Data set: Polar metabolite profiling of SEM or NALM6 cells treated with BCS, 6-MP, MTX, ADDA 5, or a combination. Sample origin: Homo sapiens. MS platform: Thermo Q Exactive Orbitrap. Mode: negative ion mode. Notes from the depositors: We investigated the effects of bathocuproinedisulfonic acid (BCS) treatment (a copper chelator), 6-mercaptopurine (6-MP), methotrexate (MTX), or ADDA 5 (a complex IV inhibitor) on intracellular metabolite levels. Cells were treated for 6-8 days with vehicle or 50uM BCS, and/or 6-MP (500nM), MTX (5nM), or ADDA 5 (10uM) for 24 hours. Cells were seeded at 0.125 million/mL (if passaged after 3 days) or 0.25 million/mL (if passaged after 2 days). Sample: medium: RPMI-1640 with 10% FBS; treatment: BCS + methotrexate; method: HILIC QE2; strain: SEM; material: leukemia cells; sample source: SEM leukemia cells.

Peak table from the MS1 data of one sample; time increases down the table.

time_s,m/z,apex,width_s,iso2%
1125,256.927,8.9e5,23,-
1125,686.280,8.1e5,19,-
1125,683.443,6.2e5,16,-
1125,272.922,5.2e5,16,-
1125,692.785,4.6e5,19,-
1125,354.860,4.1e5,22,-
1125,468.855,4.0e5,23,-
1125,484.851,3.5e5,17,-
1125,726.779,3.3e5,10,-
1125,481.888,3.2e5,19,-
1125,103.414,3.2e5,12,-
1125,165.974,2.3e5,14,-
1125,408.884,2.3e5,15,-
1125,555.827,2.0e5,20,-
1125,387.879,2.0e5,12,-
1125,82.087,1.9e5,9,-
1125,140.935,1.7e5,19,-
1127,375.923,3.2e5,13,-
1127,334.730,1.7e5,10,-
1127,453.850,2.3e6,22,-
1127,877.712,1.8e6,20,-
1127,163.965,1.6e6,32,-
1127,336.901,1.6e6,28,-
1127,864.723,1.5e6,22,-
1127,82.975,1.2e6,32,-
1127,162.954,9.7e5,10,-
1127,719.265,9.1e5,20,-
1127,296.919,8.9e5,22,-
1127,739.261,8.1e5,16,-
1127,826.733,7.2e5,19,-
1127,789.407,6.6e5,14,-
1127,767.417,5.3e5,17,-
1127,163.016,5.3e5,17,-
1127,185.977,4.4e5,33,-
1127,759.764,3.7e5,17,-
1127,673.798,3.3e5,13,-
1127,163.995,3.2e5,25,-
1127,971.691,2.5e5,20,-
1127,628.830,2.4e5,16,-
1127,100.040,2.2e5,6,-
1127,779.763,2.0e5,10,-
1127,87.974,1.7e5,6,-
1127,369.386,1.5e5,12,-
1128,402.872,1.6e6,26,-
1128,310.935,2.3e6,26,-
1128,348.888,1.5e6,22,-
1128,908.711,1.5e6,20,-
1128,189.944,1.0e6,32,-
1128,522.863,5.9e5,19,-
1128,845.228,5.9e5,20,-
1128,211.954,3.7e5,26,-
1128,588.836,3.7e5,21,-
1128,335.398,2.9e5,12,-
1128,838.395,2.8e5,9,-
1128,401.080,2.5e5,9,-
1128,400.904,2.2e5,25,-
1128,377.910,1.7e5,16,-
1128,271.946,1.5e5,17,-
1129,586.819,1.6e5,14,-
1130,343.897,9.4e5,23,-
1130,838.061,7.2e5,13,-
1130,720.769,2.4e5,16,-
1130,99.006,2.3e5,23,-
1130,242.945,2.2e5,5,-
1130,123.005,1.9e5,17,-
1130,460.823,1.8e5,20,-
1130,315.902,1.8e5,20,-
1130,402.372,1.8e5,13,-
1130,400.650,1.7e5,10,-
1131,296.908,1.1e6,26,-
1131,171.962,9.5e5,30,-
1131,162.955,6.5e5,12,-
1131,164.979,4.7e5,30,-
1131,228.917,3.0e5,10,-
1131,873.716,2.1e5,12,-
1131,400.833,2.0e5,26,-
1131,334.869,2.0e5,7,-
1131,70.313,1.9e5,6,-
1131,347.908,1.7e5,7,-
1131,76.200,1.5e5,7,-
1133,950.691,9.5e5,22,-
1133,237.933,7.7e5,25,-
1133,162.954,7.6e5,16,-
1133,122.964,2.8e5,12,-
1133,567.831,2.2e5,19,-
1133,334.880,2.1e5,16,-
1133,293.920,1.8e5,21,-
1133,137.037,1.6e5,12,-
1134,228.942,5.4e5,10,-
1136,230.948,2.1e5,21,-
1136,222.916,1.8e5,9,-
1136,294.767,1.6e5,13,-
1136,74.962,1.5e5,15,-
1137,229.023,2.9e5,4,-
1137,246.942,1.5e5,7,-
1138,228.843,2.4e5,4,-
1138,228.948,2.1e5,6,-
1138,127.005,1.8e5,9,-
1140,162.907,3.1e5,13,-
1141,99.009,2.4e5,54,-
1143,118.943,2.0e5,29,-
1144,162.955,4.1e5,9,-
1144,228.947,1.5e5,4,-
1147,94.981,2.0e6,50,-
1150,693.765,2.2e5,6,-
1150,673.769,2.2e5,6,-
1150,905.695,1.5e5,9,-
1152,355.873,4.3e5,9,-
1152,375.869,3.9e5,7,-
1152,746.746,2.5e5,7,-
1152,640.782,2.2e5,7,-
1152,620.786,2.1e5,6,-
1152,726.751,2.0e5,7,-
1152,799.730,1.8e5,7,-
1152,852.715,1.7e5,12,-
1152,567.802,1.7e5,6,-
1153,456.835,8.3e5,10,-
1153,408.855,5.1e5,9,-
1153,628.773,4.6e5,9,11
1153,840.705,3.9e5,7,-
1153,562.800,3.2e5,9,-
1153,734.737,3.0e5,7,-
1153,946.670,2.6e5,9,-
1153,787.720,1.8e5,6,-
1153,701.752,1.6e5,6,-
1153,681.756,1.6e5,6,-
1153,648.769,1.5e5,6,-
1154,522.806,4.9e5,9,-
1155,350.871,1.8e6,12,6
1155,416.842,1.8e6,10,6
1155,856.678,2.2e5,8,-
1156,383.856,1.6e5,7,-
1156,644.747,3.2e5,6,12
1156,284.898,2.9e5,11,-
1156,578.774,2.5e5,7,14
1156,363.860,2.1e5,8,-
1156,750.713,1.9e5,8,-
1156,872.653,1.7e5,5,-
1157,472.809,5.0e5,9,14
1157,538.780,3.3e5,8,14
1157,424.829,2.2e5,6,-
1158,766.687,1.7e5,6,-
1159,366.845,1.0e6,11,14
1159,432.816,9.4e5,9,13
1159,660.720,2.1e5,7,18
1159,326.852,1.7e6,13,14
1159,554.755,3.1e5,8,21
1159,594.748,1.5e5,9,19
1161,448.790,7.2e5,9,21
1161,488.783,4.3e5,9,19
1161,570.729,2.4e5,10,-
1161,156.953,1.9e5,27,-
1162,182.932,1.0e6,26,-
1162,382.818,8.0e5,14,21
1162,140.941,2.8e5,26,-
1162,161.959,2.3e5,24,-
1162,692.670,1.6e5,6,27
1163,504.756,3.1e5,13,29
1164,342.826,1.4e6,22,21
1164,586.703,2.3e5,12,-
1164,466.762,1.6e5,16,-
1165,222.886,8.9e5,25,-
1167,400.790,1.9e5,37,-
1167,221.891,1.6e5,22,-
1168,156.915,2.2e5,26,-
1168,99.009,1.8e5,9,-
1169,398.792,7.0e5,37,-
1169,480.738,5.2e5,36,-
1170,276.854,2.1e6,26,21
1170,72.970,1.9e6,15,-
1170,194.909,6.7e5,26,-
1170,482.736,2.2e5,32,-
1170,200.904,1.7e5,26,-
1171,536.704,2.3e5,35,-
1171,95.986,1.8e6,23,-
1171,358.800,1.3e6,26,28
1171,238.860,1.2e6,21,7
1171,162.949,1.6e5,35,-
1173,198.906,1.2e6,24,-
1173,119.003,1.6e5,29,-
1174,414.766,5.8e5,29,-
1174,154.917,1.5e6,26,-
1174,139.977,1.3e6,32,-
1174,292.828,1.1e6,21,-
1174,376.772,2.2e5,23,-
1174,336.818,1.7e5,23,-
1176,496.712,4.5e5,28,41
1176,294.826,3.0e5,20,-
1176,430.740,2.7e5,21,42
1176,416.764,2.2e5,29,-
1176,618.652,1.9e5,31,57
1177,374.774,6.3e5,23,-
1177,118.959,4.5e5,34,-
1177,512.686,1.7e5,20,-
1186,310.878,1.5e5,3,-
